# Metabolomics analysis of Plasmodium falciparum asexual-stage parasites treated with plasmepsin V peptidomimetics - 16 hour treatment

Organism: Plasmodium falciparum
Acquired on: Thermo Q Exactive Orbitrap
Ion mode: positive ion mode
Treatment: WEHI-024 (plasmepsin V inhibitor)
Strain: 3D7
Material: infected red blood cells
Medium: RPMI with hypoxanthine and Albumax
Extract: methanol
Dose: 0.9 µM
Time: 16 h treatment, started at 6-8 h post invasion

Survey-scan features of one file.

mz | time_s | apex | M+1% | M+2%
158.913 | 1174 | 3.7e4 | - | -
177.957 | 1175 | 8.4e4 | - | -
302.898 | 1175 | 3.8e4 | - | -
340.717 | 1176 | 4.3e4 | - | -
128.070 | 1177 | 4.2e4 | - | -
226.180 | 1179 | 4.8e4 | - | -
453.395 | 1180 | 4.0e4 | - | -
173.081 | 1186 | 5.2e4 | - | -
227.139 | 1186 | 4.1e4 | - | -
221.117 | 1188 | 4.4e4 | - | -
453.276 | 1189 | 6.1e4 | - | -
456.351 | 1189 | 5.6e4 | - | -
178.903 | 1189 | 5.3e4 | - | -
217.950 | 1193 | 6.6e4 | - | -
453.395 | 1194 | 4.1e4 | - | -
340.804 | 1194 | 3.8e4 | - | -
413.287 | 1195 | 1.4e5 | - | -
96.957 | 1195 | 6.3e4 | - | -
453.257 | 1195 | 3.5e4 | - | -
106.086 | 1197 | 7.4e4 | - | -
340.327 | 1198 | 6.7e4 | - | -
343.306 | 1199 | 1.0e5 | - | -
284.222 | 1199 | 5.8e4 | - | -
227.151 | 1199 | 4.3e4 | - | -
300.203 | 1200 | 7.6e4 | - | -
340.203 | 1200 | 7.3e4 | - | -
599.400 | 1200 | 5.2e4 | - | -
340.717 | 1200 | 3.7e4 | - | -
462.348 | 1202 | 4.5e4 | - | -
340.315 | 1203 | 4.9e4 | - | -
299.712 | 1203 | 3.9e4 | - | -
373.233 | 1204 | 7.4e4 | - | -
340.293 | 1204 | 6.3e4 | - | -
302.898 | 1204 | 3.6e4 | - | -
340.190 | 1205 | 6.9e4 | - | -
453.237 | 1205 | 3.6e4 | - | -
137.984 | 1209 | 5.1e4 | - | -
162.929 | 1212 | 6.5e4 | - | -
612.693 | 1213 | 9.5e4 | - | -
184.073 | 1213 | 3.6e4 | - | -
659.668 | 1215 | 7.7e4 | - | -
612.910 | 1215 | 6.5e4 | - | -
612.979 | 1216 | 4.9e4 | - | -
714.642 | 1216 | 3.8e4 | - | -
612.837 | 1217 | 7.8e4 | - | -
659.821 | 1217 | 6.5e4 | - | -
714.557 | 1217 | 4.6e4 | 80 | -
571.980 | 1217 | 3.7e4 | - | -
612.622 | 1218 | 3.6e4 | - | -
340.314 | 1219 | 4.5e4 | - | -
340.339 | 1219 | 4.4e4 | - | -
612.767 | 1220 | 8.3e4 | - | -
612.693 | 1220 | 6.4e4 | - | -
612.550 | 1220 | 6.3e4 | - | -
340.717 | 1220 | 4.1e4 | - | -
340.327 | 1222 | 7.2e4 | - | -
205.154 | 1223 | 7.8e4 | - | -
214.647 | 1224 | 1.0e5 | - | -
351.249 | 1224 | 4.7e4 | - | -
312.217 | 1224 | 4.0e4 | - | -
88.076 | 1224 | 3.9e4 | - | -
167.034 | 1226 | 1.1e5 | - | -
212.074 | 1227 | 4.1e4 | - | -
453.409 | 1231 | 5.3e4 | - | -
462.849 | 1231 | 3.6e4 | - | -
227.199 | 1232 | 3.8e4 | - | -
222.112 | 1233 | 4.0e4 | - | -
340.293 | 1234 | 5.1e4 | - | -
185.128 | 1235 | 3.5e5 | 22 | -
340.190 | 1235 | 5.3e4 | - | -
413.790 | 1236 | 7.5e4 | - | -
104.110 | 1236 | 6.4e4 | - | -
453.276 | 1236 | 4.7e4 | - | -
359.254 | 1237 | 8.1e4 | - | -
341.002 | 1237 | 4.9e4 | - | -
340.203 | 1237 | 4.4e4 | - | -
104.118 | 1237 | 3.9e4 | - | -
179.630 | 1240 | 3.1e5 | 12 | -
218.110 | 1242 | 3.8e4 | - | -
263.910 | 1243 | 5.0e4 | - | -
453.409 | 1244 | 5.0e4 | - | -
340.178 | 1246 | 4.6e4 | - | -
139.018 | 1248 | 2.4e5 | - | -
171.959 | 1248 | 7.8e4 | - | -
236.180 | 1250 | 3.6e4 | - | -
309.165 | 1253 | 4.2e4 | - | -
122.071 | 1257 | 4.5e4 | - | -
96.957 | 1259 | 6.3e4 | - | -
304.937 | 1263 | 5.1e4 | - | -
175.144 | 1267 | 1.1e5 | - | -
340.339 | 1269 | 4.7e4 | - | -
340.326 | 1273 | 3.7e4 | - | -
203.150 | 1275 | 8.8e4 | - | -
298.187 | 1278 | 7.3e4 | - | -
281.920 | 1278 | 6.5e4 | - | -
189.142 | 1279 | 4.3e4 | - | -
130.086 | 1282 | 4.5e4 | - | -
97.991 | 1288 | 3.7e5 | - | -
256.975 | 1293 | 4.1e4 | - | -
123.594 | 1294 | 1.2e5 | - | -
362.788 | 1294 | 5.0e4 | - | -
337.899 | 1317 | 5.8e4 | - | -
160.181 | 1317 | 3.8e4 | - | -
100.112 | 1318 | 5.4e4 | - | -
230.081 | 1320 | 8.4e4 | - | -
155.079 | 1320 | 6.3e4 | - | -
211.036 | 1320 | 5.9e4 | - | -
247.166 | 1320 | 4.3e4 | - | -
189.054 | 1320 | 4.3e4 | - | -
212.072 | 1322 | 1.3e5 | - | -
303.134 | 1323 | 4.7e4 | - | -
257.932 | 1326 | 2.1e5 | - | -
177.086 | 1326 | 5.6e4 | - | -
499.404 | 1326 | 3.8e4 | - | -
274.959 | 1327 | 4.7e4 | - | -
498.401 | 1341 | 1.4e5 | - | -
724.568 | 1341 | 4.0e4 | - | -
272.233 | 1342 | 6.0e4 | - | -
225.052 | 1355 | 4.4e4 | - | -
226.086 | 1357 | 1.2e5 | - | -
169.095 | 1357 | 6.0e4 | - | -
283.037 | 1357 | 3.6e4 | - | -
130.086 | 1360 | 2.7e5 | - | -
244.097 | 1360 | 6.8e4 | - | -
203.070 | 1360 | 4.5e4 | - | -
100.112 | 1368 | 5.3e4 | - | -
100.112 | 1408 | 4.3e4 | - | -
219.109 | 1439 | 4.6e4 | - | -
176.116 | 1442 | 1.0e5 | - | -
257.152 | 1442 | 6.0e4 | - | -
254.092 | 1443 | 7.7e4 | - | -
231.076 | 1444 | 4.3e4 | - | -
175.103 | 1446 | 7.2e4 | - | -
175.093 | 1447 | 5.5e4 | - | -
175.149 | 1447 | 4.3e4 | - | -
344.955 | 1499 | 6.0e4 | - | -
211.107 | 1499 | 4.1e4 | - | -
300.965 | 1500 | 4.7e4 | - | -
215.949 | 1564 | 4.7e4 | - | -
303.928 | 1587 | 6.9e4 | - | -
157.028 | 1587 | 4.7e4 | - | -
377.896 | 1589 | 4.4e4 | - | -
159.117 | 1590 | 3.9e4 | 13 | -
204.901 | 1592 | 1.4e5 | - | -
604.808 | 1595 | 3.6e4 | - | -
259.938 | 1597 | 6.3e4 | - | -
277.949 | 1598 | 7.0e4 | - | -
321.939 | 1600 | 1.3e5 | - | -
222.911 | 1603 | 5.8e4 | - | -
130.933 | 1607 | 1.5e5 | - | -
748.744 | 1609 | 5.9e4 | - | -
116.002 | 1609 | 5.9e4 | - | -
233.959 | 1612 | 3.5e4 | - | -
177.091 | 1628 | 6.1e4 | - | -
96.957 | 1628 | 4.9e4 | - | -
281.920 | 1629 | 5.9e4 | - | -
380.833 | 1631 | 4.4e4 | - | -
236.897 | 1633 | 9.2e4 | - | -
280.886 | 1633 | 4.6e4 | - | -
362.823 | 1633 | 3.9e4 | - | -
320.879 | 1635 | 4.8e4 | - | -
302.868 | 1636 | 9.2e4 | - | -
137.984 | 1636 | 4.6e4 | - | -
202.921 | 1637 | 2.6e5 | - | -
434.812 | 1637 | 8.2e4 | - | -
368.840 | 1637 | 7.4e4 | - | -
386.851 | 1637 | 4.5e4 | - | -
162.929 | 1638 | 2.0e5 | - | -
474.804 | 1638 | 6.9e4 | - | -
96.957 | 1639 | 6.4e4 | - | -
440.828 | 1640 | 6.4e4 | - | -
540.776 | 1640 | 5.5e4 | - | -
418.847 | 1640 | 4.4e4 | - | -
374.857 | 1641 | 1.3e5 | - | -
334.864 | 1641 | 7.7e4 | - | -
352.875 | 1641 | 7.1e4 | - | -
301.879 | 1641 | 4.7e4 | - | -
384.838 | 1641 | 4.2e4 | - | -
480.820 | 1641 | 4.1e4 | - | -
268.893 | 1642 | 2.4e5 | - | -
308.885 | 1642 | 1.4e5 | - | -
414.849 | 1642 | 6.5e4 | - | -
175.119 | 1642 | 6.2e4 | - | -
546.793 | 1642 | 5.7e4 | - | -
340.246 | 1643 | 1.5e5 | - | -
396.865 | 1643 | 4.0e4 | - | -
387.846 | 1644 | 4.4e4 | - | -
354.860 | 1644 | 3.7e4 | - | -
183.065 | 1647 | 9.5e4 | - | -
312.216 | 1647 | 8.4e4 | - | -
203.106 | 1647 | 6.4e4 | - | -
300.265 | 1647 | 5.1e4 | - | -
459.271 | 1647 | 4.5e4 | - | -
317.172 | 1648 | 6.4e4 | - | -
351.584 | 1648 | 5.1e4 | - | -
259.190 | 1648 | 4.2e4 | - | -
415.245 | 1648 | 4.0e4 | - | -
344.033 | 1648 | 3.8e4 | - | -
413.288 | 1649 | 1.4e5 | - | -
374.061 | 1649 | 5.4e4 | - | -
